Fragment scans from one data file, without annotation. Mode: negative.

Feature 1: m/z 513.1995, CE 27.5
61.9884 <100>

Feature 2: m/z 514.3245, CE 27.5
61.9883 <100>

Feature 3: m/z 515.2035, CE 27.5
455.1823 <5>  440.1892 <4>  439.1878 <73>  423.1546 <4>  289.1197 <38>  274.0961 <25>  273.0878 <6>  257.0830 <7>  248.1158 <4>  247.1092 <11>  242.0596 <5>  227.0357 <5>  204.0670 <5>  190.0511 <4>  175.0401 <3>  151.0405 <6>  150.0323 <4>  149.0608 <55>  148.0532 <3>  136.0165 <5>  135.0453 <32>  134.0373 <100>  133.0295 <12>  75.0087 <81>  72.9930 <5>

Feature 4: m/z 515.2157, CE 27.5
455.2199 <5>  452.2201 <33>  332.1620 <11>  306.1828 <6>  290.1866 <3>  135.0453 <11>  119.0502 <23>  96.9601 <10>  71.0138 <3>  61.9884 <100>

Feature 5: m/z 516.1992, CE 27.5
61.9883 <100>

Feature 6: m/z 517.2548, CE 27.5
435.2519 <32>  281.2497 <6>  152.9958 <100>  96.9695 <7>  78.9591 <68>

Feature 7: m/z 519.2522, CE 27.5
510.8866 <16>  416.2219 <21>  345.2207 <17>  273.9254 <19>  270.0268 <19>  152.9960 <16>  78.9592 <24>  61.9884 <27>  59.0137 <100>  54.9665 <14>

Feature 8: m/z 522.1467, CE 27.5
61.9884 <100>

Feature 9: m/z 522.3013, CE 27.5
463.2283 <41>  435.2329 <11>  419.2380 <28>  417.2205 <4>  169.0075 <7>  168.0000 <25>  140.0051 <37>  138.9972 <18>  125.0179 <34>  124.0100 <100>  113.0178 <4>  98.0070 <23>  72.9930 <5>  57.9757 <50>

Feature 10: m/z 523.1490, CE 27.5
82.9542 <100>

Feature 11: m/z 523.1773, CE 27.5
523.1780 <100>  450.2722 <8>  449.2652 <8>  411.1848 <4>  282.2519 <27>  281.2486 <49>  255.2333 <8>  196.8949 <88>  194.9158 <19>  193.9077 <43>  181.9086 <8>  180.9002 <19>  179.8922 <43>  152.9960 <5>  116.9285 <23>  115.9207 <29>  110.9852 <16>  99.9257 <26>  78.9590 <94>

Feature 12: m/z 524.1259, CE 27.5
61.9884 <100>

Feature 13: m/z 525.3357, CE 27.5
525.3342 <75>  361.8495 <20>  278.8885 <18>  96.9601 <17>  92.0210 <17>  86.9354 <18>  78.9587 <25>  61.9884 <30>  59.0138 <100>

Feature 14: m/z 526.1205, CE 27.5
162.0558 <5>  61.9884 <100>

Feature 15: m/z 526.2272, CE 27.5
526.2269 <29>  508.2168 <10>  246.9708 <5>  118.0663 <10>  116.9284 <12>  116.0505 <3>  115.9207 <100>  100.9335 <10>  99.9258 <31>

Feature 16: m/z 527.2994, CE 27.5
277.2507 <15>  220.9404 <14>  125.9539 <12>  116.9286 <100>

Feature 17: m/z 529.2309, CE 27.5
61.9883 <100>

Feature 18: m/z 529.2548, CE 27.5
447.2521 <26>  279.2330 <100>  185.0220 <3>  110.9853 <5>  78.9591 <5>

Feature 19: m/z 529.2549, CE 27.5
447.2519 <43>  279.2329 <100>  167.0114 <9>  110.9852 <11>  96.9600 <9>  78.9590 <14>  59.0139 <3>

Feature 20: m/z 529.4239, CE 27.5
529.4242 <48>  253.2174 <100>

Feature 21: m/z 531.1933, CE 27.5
117.0193 <100>  116.9285 <13>  99.0088 <8>  73.0295 <55>

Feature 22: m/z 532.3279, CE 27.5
450.2715 <6>  282.2521 <19>  281.2487 <9>  96.9599 <3>  78.9589 <3>  61.9883 <100>

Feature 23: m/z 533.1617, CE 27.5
533.1615 <11>  196.8949 <100>  180.8999 <8>  179.8922 <5>  78.9591 <24>  59.0139 <5>

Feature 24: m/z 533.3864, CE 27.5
281.2486 <3>  59.0139 <100>

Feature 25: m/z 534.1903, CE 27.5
162.0559 <3>  96.9600 <100>  78.9590 <7>

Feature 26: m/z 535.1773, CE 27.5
535.1779 <12>  196.8950 <100>  180.9001 <7>  179.8922 <5>  78.9590 <25>  61.9883 <8>

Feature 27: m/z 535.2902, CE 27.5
82.9541 <100>

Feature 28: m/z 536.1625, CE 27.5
61.9883 <100>

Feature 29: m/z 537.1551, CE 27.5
537.1564 <4>  96.9601 <100>  78.9590 <6>

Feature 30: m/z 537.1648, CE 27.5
82.9541 <100>

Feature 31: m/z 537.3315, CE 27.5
480.3100 <47>  293.2120 <8>  255.2331 <65>  243.1966 <100>  224.0695 <3>  152.9956 <4>  78.9590 <15>  61.9883 <17>  59.0139 <94>

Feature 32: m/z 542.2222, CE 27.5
542.2217 <46>  540.3572 <3>  524.2122 <5>  512.2111 <4>  396.2900 <5>  160.0408 <4>  158.0606 <3>  156.9240 <4>  149.0252 <4>  134.0613 <5>  134.0372 <6>  133.0532 <5>  116.9285 <23>  115.9208 <100>  100.9341 <4>  99.9258 <71>  61.9882 <4>

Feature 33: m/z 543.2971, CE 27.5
59.0139 <100>

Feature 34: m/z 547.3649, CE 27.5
59.0139 <100>

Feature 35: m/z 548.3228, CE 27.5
61.9883 <100>

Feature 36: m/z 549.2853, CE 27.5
531.1720 <13>  501.1603 <4>  308.3009 <4>  279.2330 <7>  233.1552 <5>  198.8941 <34>  197.8947 <35>  196.8950 <48>  195.9090 <7>  194.9094 <17>  193.9076 <16>  182.8986 <4>  181.8899 <6>  180.8925 <7>  179.8920 <17>  167.0122 <4>  118.9269 <3>  117.9285 <4>  117.9191 <4>  116.9286 <14>  116.9206 <5>  115.9206 <15>  110.9848 <11>  101.9241 <14>  100.9261 <12>  99.9258 <16>  78.9589 <100>  71.0138 <4>  61.9882 <7>  59.0138 <7>

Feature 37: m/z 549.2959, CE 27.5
96.9600 <100>  78.9589 <6>

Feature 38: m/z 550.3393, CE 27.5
61.9884 <100>  59.0139 <3>

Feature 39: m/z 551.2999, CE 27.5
533.1841 <4>  281.2485 <9>  198.8933 <40>  197.8952 <41>  196.8951 <54>  195.9043 <15>  194.9073 <16>  193.9076 <14>  181.8904 <9>  180.8996 <10>  179.8926 <14>  164.9954 <3>  118.9258 <6>  117.9285 <9>  117.9193 <4>  116.9285 <11>  116.9207 <9>  115.9203 <13>  110.9854 <21>  101.9239 <10>  100.9257 <11>  99.9257 <16>  80.9631 <4>  78.9590 <100>

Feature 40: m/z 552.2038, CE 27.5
552.2038 <62>  534.1951 <10>  516.1815 <18>  492.1605 <9>  475.1555 <5>  409.2343 <9>  255.2332 <30>  235.9177 <6>  196.8949 <48>  181.9086 <11>  180.9000 <10>  179.8923 <21>  152.9959 <62>  141.9606 <11>  116.9283 <7>  115.9206 <16>  114.9492 <9>  99.9259 <14>  96.9694 <7>  78.9590 <100>  61.9882 <8>

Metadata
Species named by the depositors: Zea mays
MS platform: Q Exactive
Project: Reference metabolome of Zea mays, several tissues, redundant spectra removed
